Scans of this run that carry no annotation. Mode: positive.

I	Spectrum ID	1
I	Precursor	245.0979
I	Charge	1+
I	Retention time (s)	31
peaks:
63.0226   24
68.0510   20
70.0436   25
70.0650   100
72.9386   7
84.0496   18
90.9005   27
115.0625   21
129.9517   7
207.0990   8

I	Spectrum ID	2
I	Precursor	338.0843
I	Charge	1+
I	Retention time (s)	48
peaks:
60.9829   23
80.9414   100
104.9587   13
106.9571   44
130.0621   36
142.9947   22
146.0129   52
163.0175   46
164.0282   62

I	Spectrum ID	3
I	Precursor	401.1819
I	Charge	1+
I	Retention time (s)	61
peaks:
58.0758   6
69.0466   7
81.0476   19
107.0317   9
109.0472   10
121.0971   11
137.0483   100
138.0500   8
147.1033   5

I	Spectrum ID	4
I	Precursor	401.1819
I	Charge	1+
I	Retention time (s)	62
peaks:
53.0380   5
81.0328   27
109.0277   25
121.0739   13
137.0234   100
138.0271   13
192.0769   4

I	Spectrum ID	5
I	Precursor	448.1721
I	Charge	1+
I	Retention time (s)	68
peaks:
53.0314   8
56.0441   14
57.0261   8
58.0587   20
74.0513   8
81.0242   32
86.0510   6
107.0035   7
109.0167   14
137.0084   100
138.0124   9

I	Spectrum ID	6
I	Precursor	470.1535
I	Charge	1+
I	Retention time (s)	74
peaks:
58.0632   52
101.0673   31
122.0666   23
136.0806   20
137.0217   100
137.0671   46
177.9999   15
188.0248   30
188.0563   15
191.0627   80
199.1204   14
206.0940   22
215.0002   16
241.0101   13

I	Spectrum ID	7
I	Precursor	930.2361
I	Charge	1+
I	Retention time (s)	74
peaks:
246.9920   13
291.0045   26
304.0416   12
325.9500   100
326.9518   18
331.0352   15
332.0324   32
347.0569   82
348.0579   26
383.0071   39
384.0066   11
426.0085   16
465.0597   12
483.0738   23

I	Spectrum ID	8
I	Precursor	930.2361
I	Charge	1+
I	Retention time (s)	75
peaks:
246.9893   10
290.0019   7
291.0030   26
304.0351   10
325.9490   69
326.9489   12
331.0347   19
332.0306   22
347.0556   100
348.0605   29
383.0053   30
384.0082   12
426.0088   10
483.0698   19

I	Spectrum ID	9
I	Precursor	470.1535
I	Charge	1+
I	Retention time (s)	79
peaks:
57.0503   100
58.0284   47
81.0278   27
101.0736   69
118.0596   34
121.0706   25
137.0181   52
177.0092   26
198.1174   58
241.0235   28
257.0282   32
259.0501   46
268.0143   24
339.0439   71

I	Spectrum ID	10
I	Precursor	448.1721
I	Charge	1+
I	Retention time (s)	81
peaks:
53.0318   4
56.0427   11
58.0577   11
74.0512   19
81.0240   17
109.0165   16
137.0078   100
138.0120   7

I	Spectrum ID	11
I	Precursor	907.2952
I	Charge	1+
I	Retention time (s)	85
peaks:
198.1214   25
215.0779   16
259.0868   9
316.1248   61
317.1312   11
321.0132   8
334.1363   8
342.1221   51
343.1245   6
442.1140   7
452.1397   6
460.1265   100
461.1292   20
478.1383   10

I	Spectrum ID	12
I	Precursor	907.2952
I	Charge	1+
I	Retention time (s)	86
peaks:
180.1183   6
198.1278   20
215.0799   10
259.0712   8
316.0927   70
317.0955   11
334.0978   10
342.0803   47
343.0854   11
442.0388   8
452.0602   5
459.0466   5
460.0446   100
461.0461   20

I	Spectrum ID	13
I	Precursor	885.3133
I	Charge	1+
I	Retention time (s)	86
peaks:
136.9790   13
194.0220   5
217.9937   4
219.0243   10
254.9661   6
259.0062   6
280.9385   8
285.0145   15
294.0496   9
302.0378   6
303.0225   19
420.0029   5
438.0096   100
439.0123   15

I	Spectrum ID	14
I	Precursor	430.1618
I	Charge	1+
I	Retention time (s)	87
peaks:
53.0215   15
55.0011   13
56.0322   11
58.0463   21
81.0072   32
82.0113   5
84.0160   4
86.0324   8
106.9822   6
108.9935   19
136.9810   100

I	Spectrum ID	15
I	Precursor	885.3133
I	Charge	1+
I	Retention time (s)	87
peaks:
56.0318   7
136.9776   10
194.0167   11
217.9903   10
219.0246   11
244.9901   8
254.9633   8
280.9335   15
285.0126   15
302.0308   13
303.0181   16
420.9936   7
438.0077   100
439.0063   20

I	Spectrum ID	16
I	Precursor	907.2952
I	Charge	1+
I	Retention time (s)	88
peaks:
180.0507   17
198.0565   27
215.0134   14
259.0029   12
316.0243   71
317.0270   12
334.0320   11
342.0110   57
343.0128   11
402.9393   7
451.9917   8
459.9814   100
460.9822   31
477.9783   8

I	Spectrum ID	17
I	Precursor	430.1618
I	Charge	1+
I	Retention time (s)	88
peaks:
53.0214   8
54.9996   7
56.0311   17
57.0154   13
58.0456   30
81.0076   25
84.0155   5
101.0353   4
106.9785   16
108.9936   23
136.9781   100
137.9820   13

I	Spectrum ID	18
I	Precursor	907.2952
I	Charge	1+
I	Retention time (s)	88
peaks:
180.0535   11
198.0568   24
215.0057   19
259.0026   11
301.9215   8
316.0244   58
317.0258   11
320.9144   8
334.0296   11
342.0091   39
343.0075   9
458.9813   8
459.9816   100
460.9837   22

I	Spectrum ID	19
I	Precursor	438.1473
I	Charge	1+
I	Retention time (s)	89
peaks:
55.9943   33
56.0315   67
58.0447   21
93.0007   18
106.9782   40
106.9946   30
111.0361   32
127.0100   19
136.9766   47
146.9744   23
161.9810   46
162.9668   100
198.9930   40
217.9906   31

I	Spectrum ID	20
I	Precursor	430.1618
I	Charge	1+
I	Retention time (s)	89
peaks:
53.0210   6
54.9993   9
56.0311   18
57.0162   9
58.0469   15
81.0067   33
85.0479   6
86.0304   4
106.9771   14
108.9922   19
136.9790   100
137.9804   9
138.9822   5

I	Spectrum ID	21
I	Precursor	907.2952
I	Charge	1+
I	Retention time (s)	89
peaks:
158.9528   9
180.0502   9
198.0567   20
215.0120   20
259.0009   9
316.0254   45
342.0130   73
441.9737   8
458.9738   12
459.9816   100
460.9819   31
461.9771   11
477.9876   36
478.9828   10

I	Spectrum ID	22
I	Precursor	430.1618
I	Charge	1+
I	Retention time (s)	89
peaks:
53.0248   5
56.0323   15
57.0161   6
58.0471   35
81.0077   45
84.0182   6
106.9796   12
108.9947   24
115.0483   4
136.9812   100
137.9820   4

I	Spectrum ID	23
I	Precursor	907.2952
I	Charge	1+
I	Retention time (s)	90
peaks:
198.0594   19
215.0140   11
316.0327   22
317.0339   6
341.0219   9
342.0211   56
343.0232   8
415.9820   5
441.9831   5
458.9911   5
459.9926   100
460.9939   24
477.9991   26
478.9987   8

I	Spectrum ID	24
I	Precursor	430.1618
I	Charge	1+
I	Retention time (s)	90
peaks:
53.0222   11
55.0005   9
55.9957   4
56.0326   20
57.0167   11
58.0480   36
81.0093   48
84.0189   10
86.0336   7
106.9809   19
108.9950   24
136.9828   100
137.9843   5

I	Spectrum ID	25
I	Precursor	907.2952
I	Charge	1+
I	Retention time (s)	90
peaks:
141.0558   4
180.0551   10
194.0204   6
198.0632   7
215.0173   6
316.0320   19
317.0316   6
341.0305   4
342.0221   63
343.0227   6
441.9866   5
459.9916   100
460.9932   26
477.9988   27

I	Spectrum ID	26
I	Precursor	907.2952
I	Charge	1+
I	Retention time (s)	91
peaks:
180.0556   11
194.0210   7
198.0591   13
215.0134   13
259.0078   8
316.0288   22
320.9166   8
342.0181   53
343.0201   5
441.9764   6
459.9890   100
460.9927   19
477.9922   28
478.9905   6

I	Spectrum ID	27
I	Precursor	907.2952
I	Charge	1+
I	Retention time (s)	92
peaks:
141.0563   7
198.0547   19
215.0070   11
259.0074   10
316.0266   36
320.9094   9
342.0151   80
343.0138   15
402.9457   8
441.9839   8
459.9805   100
460.9828   38
477.9811   37
478.9846   10

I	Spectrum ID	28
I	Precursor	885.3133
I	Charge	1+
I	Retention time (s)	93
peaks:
136.9781   32
141.0590   20
176.0144   10
194.0208   16
217.9947   14
219.0241   13
254.9681   11
259.0098   18
280.9382   9
285.0124   19
302.0344   15
303.0175   38
438.0084   100
439.0095   17

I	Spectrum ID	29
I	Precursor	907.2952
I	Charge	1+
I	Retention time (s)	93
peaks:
194.0184   9
198.0563   23
215.0085   13
259.0020   12
316.0273   24
320.9156   8
334.0213   8
342.0128   67
343.0137   13
441.9747   10
459.9833   100
460.9843   33
477.9861   43
478.9906   8

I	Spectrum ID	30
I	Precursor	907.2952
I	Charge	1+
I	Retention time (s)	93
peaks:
180.0836   7
198.0865   29
215.0366   35
259.0353   8
316.0530   82
317.0490   17
334.0611   18
342.0381   85
343.0429   12
441.9994   12
459.0104   9
460.0082   100
461.0085   21
478.0123   28

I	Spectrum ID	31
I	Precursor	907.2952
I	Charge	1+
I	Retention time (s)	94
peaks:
158.9561   6
198.0617   34
215.0142   13
316.0294   100
317.0326   13
334.0354   14
341.0216   6
342.0178   85
343.0222   15
344.0196   6
441.9817   9
459.9887   74
460.9925   15
477.9904   14

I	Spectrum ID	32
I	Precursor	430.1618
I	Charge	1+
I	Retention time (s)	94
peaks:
53.0230   13
55.0017   8
56.0308   11
58.0470   25
75.0684   5
81.0082   48
84.0169   6
101.0400   4
106.9808   5
108.9952   18
136.9819   100
137.9856   5

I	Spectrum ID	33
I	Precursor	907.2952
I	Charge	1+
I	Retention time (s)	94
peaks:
198.1195   38
215.0794   12
316.1255   82
317.1307   16
334.1338   12
335.1376   8
341.1255   9
342.1222   100
343.1216   14
378.0849   6
452.1371   7
460.1274   93
461.1295   17
478.1385   10

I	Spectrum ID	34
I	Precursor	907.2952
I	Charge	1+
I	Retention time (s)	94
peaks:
180.0637   7
198.0640   30
215.0175   15
316.0364   100
317.0394   28
334.0415   10
341.0369   6
342.0268   98
343.0284   28
441.9973   10
452.0139   7
459.9985   86
461.0022   21
478.0044   12

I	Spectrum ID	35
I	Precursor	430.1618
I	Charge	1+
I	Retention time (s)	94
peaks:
53.0230   12
55.0022   12
55.9967   7
56.0334   27
58.0490   35
71.0274   5
81.0102   38
84.0200   11
86.0357   7
101.0400   5
106.9808   18
108.9961   30
136.9843   100
137.9864   13

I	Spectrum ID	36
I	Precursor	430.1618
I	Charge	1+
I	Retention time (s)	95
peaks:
55.0017   7
56.0339   25
57.0167   9
58.0484   36
81.0097   33
82.0131   5
84.0184   4
106.9812   19
108.9969   23
135.9990   8
136.9840   100
137.9902   6
147.0019   4

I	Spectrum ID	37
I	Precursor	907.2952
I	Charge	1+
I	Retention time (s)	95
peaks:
180.0532   6
198.0616   28
215.0145   15
316.0332   57
317.0295   20
334.0322   23
342.0207   100
343.0266   10
441.9744   9
442.9779   5
459.9909   86
460.9954   14
477.9973   13
478.9882   8

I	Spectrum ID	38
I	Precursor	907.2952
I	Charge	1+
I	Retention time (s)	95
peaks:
198.0599   30
199.0611   9
215.0098   19
272.0118   10
316.0269   78
317.0297   17
334.0264   14
342.0149   94
343.0179   16
441.9768   11
452.0018   10
459.9822   100
460.9842   11
477.9880   10

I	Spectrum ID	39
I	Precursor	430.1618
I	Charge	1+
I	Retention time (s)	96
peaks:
53.0217   7
55.0002   11
56.0327   13
57.0155   8
58.0465   33
81.0083   31
84.0184   12
106.9780   15
108.9958   23
136.9811   100
137.9848   10
192.0034   5

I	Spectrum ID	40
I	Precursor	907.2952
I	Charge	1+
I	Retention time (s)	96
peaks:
198.0583   24
215.0059   25
298.0025   8
316.0255   100
317.0262   15
333.9340   7
334.0249   22
342.0142   100
343.0108   16
441.9654   9
459.9808   98
460.9697   13
460.9970   8
477.9811   13

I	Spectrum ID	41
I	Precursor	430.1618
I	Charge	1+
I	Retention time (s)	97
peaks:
53.0226   10
55.0001   10
56.0318   20
57.0145   7
58.0464   38
81.0081   53
84.0175   7
85.0021   4
85.0508   5
106.9783   11
108.9948   30
136.9815   100
137.9834   9

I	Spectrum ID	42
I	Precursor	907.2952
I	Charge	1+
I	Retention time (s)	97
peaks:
158.9565   10
198.0632   22
215.0138   18
316.0329   100
317.0364   19
320.9196   9
334.0410   12
342.0248   85
343.0227   16
441.9836   12
453.9764   9
459.9948   72
460.9941   21
478.0013   16

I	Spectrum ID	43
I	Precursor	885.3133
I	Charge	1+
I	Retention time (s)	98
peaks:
136.9804   22
194.0212   11
217.9949   7
219.0233   12
254.9672   7
274.9956   5
280.9388   8
285.0159   11
302.0349   9
303.0238   17
382.9824   6
420.0045   6
438.0118   100
439.0168   20

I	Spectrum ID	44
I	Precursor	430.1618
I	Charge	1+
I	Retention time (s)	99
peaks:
53.0213   8
55.0008   9
56.0326   12
57.0147   9
58.0464   27
79.0303   8
81.0072   41
84.0155   10
91.0251   11
93.0392   8
105.0366   9
106.9783   9
108.9949   21
136.9805   100

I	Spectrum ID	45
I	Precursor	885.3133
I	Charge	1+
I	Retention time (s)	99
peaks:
136.9793   14
176.0131   7
194.0188   8
217.9916   8
219.0259   11
244.9907   7
280.9353   15
285.0123   27
302.0322   19
303.0161   29
337.9791   6
419.9972   8
438.0070   100
439.0118   31

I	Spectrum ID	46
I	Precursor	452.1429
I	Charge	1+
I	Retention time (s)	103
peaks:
56.0485   22
58.0673   11
91.0526   29
126.0535   9
127.0538   32
189.0628   19
189.9512   54
201.0276   4
205.0479   19
240.0206   100
241.0016   67
279.0444   10
286.0244   31

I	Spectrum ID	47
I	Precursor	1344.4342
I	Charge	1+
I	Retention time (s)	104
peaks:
316.1257   13
452.1388   34
453.1411   16
460.1256   100
461.1307   22
478.1417   29
479.1398   13
486.1254   19
622.1403   30
623.1353   11
761.2550   20
762.2441   10
897.2647   26
898.2635   19

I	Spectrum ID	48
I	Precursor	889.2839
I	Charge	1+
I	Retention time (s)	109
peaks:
215.0775   10
316.1256   89
317.1302   13
377.0880   5
386.0390   8
403.0689   6
442.1204   4
459.1301   5
460.1279   100
461.1290   26
462.1318   5
617.2453   8

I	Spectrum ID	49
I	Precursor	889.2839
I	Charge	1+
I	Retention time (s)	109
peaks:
194.0316   4
215.0272   12
216.0318   5
316.0569   87
317.0590   19
385.9506   9
402.9795   8
442.0172   9
443.0260   5
454.0046   4
460.0275   100
461.0299   33
617.1083   14
618.1094   7

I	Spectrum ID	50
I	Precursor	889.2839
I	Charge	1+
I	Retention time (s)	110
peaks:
215.0300   11
316.0585   64
317.0573   14
403.9801   5
442.0222   5
460.0276   100
461.0273   28
617.1097   13

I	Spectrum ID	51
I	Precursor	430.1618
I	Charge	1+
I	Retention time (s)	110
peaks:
53.0271   20
55.0059   9
56.0008   7
56.0365   21
57.0192   7
58.0509   34
81.0149   34
84.0261   5
101.0470   5
106.9874   10
109.0038   35
136.9924   100
137.9938   6
150.0214   5

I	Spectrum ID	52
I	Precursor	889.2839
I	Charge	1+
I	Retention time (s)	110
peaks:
215.0285   21
316.0558   83
317.0573   13
385.9598   4
415.9986   4
442.0143   9
452.0357   4
460.0269   100
461.0296   20
617.1042   12
618.1015   6

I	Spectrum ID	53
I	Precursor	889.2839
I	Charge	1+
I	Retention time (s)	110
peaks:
158.9488   4
215.0081   13
259.0183   5
316.0331   84
317.0340   15
342.0198   6
385.9337   5
402.9607   4
442.0064   6
459.0097   6
460.0059   100
461.0094   28
617.0981   12
618.0949   4

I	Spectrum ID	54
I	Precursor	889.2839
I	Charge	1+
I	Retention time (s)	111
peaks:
180.0462   5
215.0062   16
316.0308   78
317.0345   14
318.0311   5
385.9324   11
397.9750   5
402.9456   8
442.0036   6
460.0047   100
461.0056   22
617.0876   17
618.0969   5

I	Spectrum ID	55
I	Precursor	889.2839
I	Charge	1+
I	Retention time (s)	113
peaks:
158.9906   8
181.0944   6
215.0537   17
259.0833   5
316.0931   73
317.0967   12
324.0773   5
403.0249   6
442.0696   10
453.0937   7
460.0818   100
461.0801   27
617.1852   18
618.1696   6

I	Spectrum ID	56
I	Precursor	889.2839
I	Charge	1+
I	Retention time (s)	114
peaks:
215.0761   22
302.0196   5
316.1252   60
317.1270   15
342.1195   6
386.0434   5
403.0717   7
416.1026   6
442.1136   6
443.1145   5
459.1302   5
460.1281   100
461.1266   24
617.2455   12

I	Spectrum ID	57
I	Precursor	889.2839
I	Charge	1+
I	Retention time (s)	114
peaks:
158.9891   6
215.0546   9
316.0963   82
317.1017   15
342.0974   6
403.0293   10
403.0574   6
442.0812   11
443.0697   6
460.0865   100
461.0833   25
462.0904   10
617.1818   19
618.1857   6

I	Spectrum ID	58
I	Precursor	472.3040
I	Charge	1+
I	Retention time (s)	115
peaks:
91.0912   100
119.0970   49
128.9178   8
157.1616   98
158.1303   6
222.2407   30
226.1183   23
226.1599   84
249.2214   57
368.3274   17
372.2340   51
386.2299   24

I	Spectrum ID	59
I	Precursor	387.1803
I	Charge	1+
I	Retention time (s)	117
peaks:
77.0296   58
78.0321   4
79.0451   42
91.0444   19
103.0426   20
105.0576   100
106.0629   9

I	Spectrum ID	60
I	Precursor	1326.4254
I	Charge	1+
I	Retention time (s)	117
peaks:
316.0880   8
452.0889   21
453.0923   8
459.0765   7
460.0757   81
461.0760   20
486.0681   5
761.1613   12
762.1608   5
896.1645   5
897.1642   100
898.1667   42
899.1645   10

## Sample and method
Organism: Antarctic bacteria
Instrument: Agilent QTOF
Sample: treatment: lipopolysaccharide (LPS); medium: CGA
Study: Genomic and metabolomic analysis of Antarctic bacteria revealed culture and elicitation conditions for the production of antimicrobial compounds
